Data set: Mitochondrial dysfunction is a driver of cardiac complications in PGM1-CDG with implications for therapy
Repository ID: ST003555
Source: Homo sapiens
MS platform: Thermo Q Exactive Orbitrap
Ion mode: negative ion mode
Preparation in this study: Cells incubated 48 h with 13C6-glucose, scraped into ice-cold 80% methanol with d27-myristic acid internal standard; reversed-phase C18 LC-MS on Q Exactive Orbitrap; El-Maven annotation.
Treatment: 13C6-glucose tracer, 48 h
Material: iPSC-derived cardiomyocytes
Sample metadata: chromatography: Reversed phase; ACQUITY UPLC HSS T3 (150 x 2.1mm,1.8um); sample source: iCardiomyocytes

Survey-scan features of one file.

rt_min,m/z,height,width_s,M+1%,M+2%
32.11,115.921,2.3e7,7,-,-
32.24,212.075,5.2e7,4,-,-
32.32,212.075,5.1e7,3,-,-
32.42,212.075,5.0e7,3,-,-
32.50,255.233,7.4e7,3,19,1
32.51,115.921,2.3e7,3,-,-
32.53,389.290,2.2e8,10,24,2
32.53,212.075,5.3e7,20,-,-
32.53,115.921,2.0e7,9,-,-
32.55,391.288,3.0e7,179,19,3
32.61,115.921,2.0e7,5,-,-
32.83,212.075,5.2e7,6,-,-
32.96,212.075,5.3e7,7,-,-
33.09,212.075,5.5e7,9,-,-
33.21,212.075,5.4e7,6,-,-
33.33,212.075,5.3e7,8,-,-
33.48,212.075,5.5e7,4,-,-
33.52,212.075,5.5e7,3,-,-
33.67,283.264,9.0e7,14,20,2
33.83,212.075,5.5e7,17,-,-
34.12,212.075,5.1e7,7,-,-
34.26,141.017,2.5e7,2,-,-
34.28,141.017,3.1e7,5,-,-
34.36,115.921,2.1e7,3,-,-
34.39,141.017,4.4e7,2,-,-
34.44,141.017,6.0e7,5,-,-
34.44,115.921,2.4e7,4,-,-
34.53,141.017,8.6e7,5,-,-
34.53,115.921,2.4e7,9,-,-
34.58,141.017,1.2e8,3,-,-
34.64,115.921,2.4e7,6,-,-
34.65,141.017,1.6e8,2,4,-
34.67,305.022,3.5e7,18,9,2
34.67,223.020,3.3e7,14,7,-
34.68,141.017,1.6e8,2,5,1
34.73,141.017,1.6e8,7,-,-
34.73,115.921,1.9e7,3,-,-
34.80,223.020,2.6e7,11,-,-
34.85,141.017,1.4e8,4,4,-
34.88,115.921,2.0e7,9,-,-
34.92,212.075,2.7e7,73,-,-
34.95,141.017,9.5e7,2,-,-
35.27,232.975,1.9e7,28,7,-
35.27,217.003,1.9e7,34,-,-
35.29,141.017,3.3e7,3,-,-
35.48,141.017,2.8e7,7,-,-
35.58,141.017,2.8e7,11,-,-
35.66,235.973,2.8e7,38,-,-
35.83,141.017,2.2e7,9,-,-
35.83,234.976,2.2e7,69,3,38
35.90,235.973,2.9e7,8,-,-
35.91,141.017,2.1e7,19,-,-
36.20,235.973,2.8e7,8,-,-
36.24,235.973,2.8e7,5,-,-
36.24,234.976,2.1e7,5,-,-
36.47,235.973,2.7e7,8,-,-
36.55,234.976,2.1e7,17,-,-
36.65,235.973,2.9e7,5,-,-
36.70,235.973,3.3e7,15,-,-
